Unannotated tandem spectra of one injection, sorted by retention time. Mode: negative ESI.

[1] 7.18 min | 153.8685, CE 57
<mzs>73.0460 118.8997 148.1378 153.8686</mzs>
<intensities>1 4 1 100</intensities>

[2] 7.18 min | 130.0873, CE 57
<mzs>55.4233 60.6688 99.9262 102.1094 111.5218 118.4447 130.0872</mzs>
<intensities>31 24 30 24 32 42 100</intensities>

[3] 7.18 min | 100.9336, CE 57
<mzs>52.1480 52.5189 65.5492 65.7159 66.8029 82.5592 89.5262 100.9337</mzs>
<intensities>34 29 33 38 32 36 30 100</intensities>

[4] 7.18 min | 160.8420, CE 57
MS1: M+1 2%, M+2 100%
<mzs>160.8003 160.8421 160.8747 160.8902</mzs>
<intensities>1 100 2 1</intensities>

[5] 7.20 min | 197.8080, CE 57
<mzs>160.8421 162.8391 197.8080</mzs>
<intensities>38 100 88</intensities>

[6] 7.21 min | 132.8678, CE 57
<mzs>115.9205 117.0948 132.8678</mzs>
<intensities>5 2 100</intensities>

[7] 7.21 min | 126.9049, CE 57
<mzs>60.9672 126.9049</mzs>
<intensities>1 100</intensities>

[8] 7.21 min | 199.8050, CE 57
<mzs>162.8391 164.8361 199.8050</mzs>
<intensities>100 91 83</intensities>

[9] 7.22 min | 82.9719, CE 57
<mzs>52.3173</mzs>
<intensities>100</intensities>

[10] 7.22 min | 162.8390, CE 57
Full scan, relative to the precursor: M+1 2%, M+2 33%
<mzs>162.8038 162.8391 162.8833</mzs>
<intensities>1 100 1</intensities>

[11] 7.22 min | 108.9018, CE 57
<mzs>51.0528 51.9274 51.9302 108.9015</mzs>
<intensities>52 43 42 100</intensities>

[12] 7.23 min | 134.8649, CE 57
<mzs>99.9259 134.8653</mzs>
<intensities>10 100</intensities>

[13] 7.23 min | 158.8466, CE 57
<mzs>55.7112 123.9019 158.8467</mzs>
<intensities>3 5 100</intensities>

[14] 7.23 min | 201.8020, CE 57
<mzs>164.8361 166.8331 201.8020</mzs>
<intensities>100 29 79</intensities>

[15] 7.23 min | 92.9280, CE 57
<mzs>90.5170 92.9279</mzs>
<intensities>17 100</intensities>

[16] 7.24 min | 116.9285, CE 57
<mzs>73.0295 99.9258 116.9285</mzs>
<intensities>6 80 100</intensities>

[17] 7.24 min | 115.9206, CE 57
<mzs>74.0247 99.9258 105.0629 115.9207</mzs>
<intensities>11 100 5 100</intensities>

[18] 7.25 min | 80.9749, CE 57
<mzs>59.9573 72.1310 76.6174</mzs>
<intensities>82 71 100</intensities>

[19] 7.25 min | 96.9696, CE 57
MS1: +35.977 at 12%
<mzs>78.9590 96.9699</mzs>
<intensities>100 10</intensities>

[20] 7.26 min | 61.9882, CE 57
<mzs>50.0569 61.9883</mzs>
<intensities>1 100</intensities>

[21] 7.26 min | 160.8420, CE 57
<mzs>160.8086 160.8421 160.8850</mzs>
<intensities>2 100 1</intensities>

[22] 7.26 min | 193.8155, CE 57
<mzs>158.8466 193.8154</mzs>
<intensities>100 57</intensities>

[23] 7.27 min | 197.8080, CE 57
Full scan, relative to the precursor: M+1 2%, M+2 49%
<mzs>160.8421 162.8391 197.8080</mzs>
<intensities>39 100 74</intensities>

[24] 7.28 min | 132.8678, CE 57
<mzs>73.9070 115.9207 132.8678</mzs>
<intensities>1 2 100</intensities>

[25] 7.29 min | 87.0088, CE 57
<mzs>87.0089</mzs>
<intensities>100</intensities>

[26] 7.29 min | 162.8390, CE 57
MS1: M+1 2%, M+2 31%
<mzs>162.8054 162.8392 162.8825</mzs>
<intensities>2 100 1</intensities>

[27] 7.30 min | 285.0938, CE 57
<mzs>61.9882</mzs>
<intensities>100</intensities>

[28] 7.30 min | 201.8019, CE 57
<mzs>164.8361 166.8331 184.8762 201.8020</mzs>
<intensities>100 31 4 61</intensities>

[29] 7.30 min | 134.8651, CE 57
<mzs>99.9257 134.8653</mzs>
<intensities>3 100</intensities>

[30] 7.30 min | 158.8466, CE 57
<mzs>66.0940 97.0655 123.9022 158.8466</mzs>
<intensities>2 3 4 100</intensities>

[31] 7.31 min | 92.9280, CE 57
<mzs>52.5560 52.5766 62.2687 84.1342 92.9278</mzs>
<intensities>13 11 15 12 100</intensities>

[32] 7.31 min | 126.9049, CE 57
<mzs>59.5672 62.4767 78.4871 126.9049</mzs>
<intensities>1 1 1 100</intensities>

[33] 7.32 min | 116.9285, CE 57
<mzs>73.0295 99.9258 116.9285</mzs>
<intensities>11 79 100</intensities>

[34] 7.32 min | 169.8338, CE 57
<mzs>126.8806 132.8677 134.8653 169.8340</mzs>
<intensities>5 31 100 23</intensities>

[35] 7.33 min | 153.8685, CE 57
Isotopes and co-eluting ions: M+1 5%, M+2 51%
<mzs>78.0190 104.9201 118.8996 153.8685</mzs>
<intensities>2 3 4 100</intensities>

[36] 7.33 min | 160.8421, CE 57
<mzs>160.8052 160.8420 160.8669 160.8732 160.8867</mzs>
<intensities>1 100 1 1 1</intensities>

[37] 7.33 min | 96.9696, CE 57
<mzs>78.9590 96.9697</mzs>
<intensities>100 13</intensities>

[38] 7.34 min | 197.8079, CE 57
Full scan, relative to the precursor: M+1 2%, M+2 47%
<mzs>160.8421 162.8391 197.8079</mzs>
<intensities>36 100 85</intensities>

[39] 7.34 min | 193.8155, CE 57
<mzs>158.8466 193.8154</mzs>
<intensities>100 57</intensities>

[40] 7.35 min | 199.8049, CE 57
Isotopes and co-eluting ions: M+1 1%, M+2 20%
<mzs>162.8391 164.8361 199.8050</mzs>
<intensities>82 79 100</intensities>

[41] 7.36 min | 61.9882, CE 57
<mzs>61.0891 61.9882</mzs>
<intensities>1 100</intensities>

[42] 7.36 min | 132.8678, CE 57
<mzs>56.0827 57.0271 115.9201 132.8678</mzs>
<intensities>1 1 1 100</intensities>

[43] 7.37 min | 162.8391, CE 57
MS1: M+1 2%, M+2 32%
<mzs>63.9440 127.9820 162.8391</mzs>
<intensities>1 1 100</intensities>

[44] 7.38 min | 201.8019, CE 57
<mzs>164.8361 166.8331 184.8760 201.8022</mzs>
<intensities>100 35 10 70</intensities>

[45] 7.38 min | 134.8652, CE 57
<mzs>99.9255 134.8653</mzs>
<intensities>1 100</intensities>

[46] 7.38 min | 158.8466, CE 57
<mzs>50.2745 55.7100 59.5124 63.8593 70.6209 93.5927 123.9011 127.2423 132.6484 137.2208 158.8466</mzs>
<intensities>3 2 2 2 2 2 3 2 2 2 100</intensities>

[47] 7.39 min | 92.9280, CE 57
<mzs>65.4589 75.8309 77.5087 83.5113 84.0855 88.1453 92.9281</mzs>
<intensities>17 14 13 16 14 15 100</intensities>

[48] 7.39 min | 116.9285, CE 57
<mzs>73.0295 99.9258 116.9285</mzs>
<intensities>10 75 100</intensities>

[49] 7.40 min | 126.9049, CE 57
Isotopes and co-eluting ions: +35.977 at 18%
<mzs>51.4723 52.0957 79.1887 126.9049</mzs>
<intensities>2 1 2 100</intensities>

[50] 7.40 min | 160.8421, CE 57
<mzs>160.8002 160.8421 160.8745</mzs>
<intensities>2 100 2</intensities>

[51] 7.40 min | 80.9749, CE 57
<mzs>63.2872 71.0906 76.0646</mzs>
<intensities>84 97 100</intensities>

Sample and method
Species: Homo sapiens; Rickettsia parkeri
Instrument: Thermo Q Exactive HF hybrid Orbitrap
Study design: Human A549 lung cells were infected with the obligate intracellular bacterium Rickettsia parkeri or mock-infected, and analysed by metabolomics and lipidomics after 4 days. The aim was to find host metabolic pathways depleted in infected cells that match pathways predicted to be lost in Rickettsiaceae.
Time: 4 days
Treatment: Rickettsia parkeri infection
Material: A549 cells
Strain: A549
Run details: genotype: Rickettsia parkeri & human
Title: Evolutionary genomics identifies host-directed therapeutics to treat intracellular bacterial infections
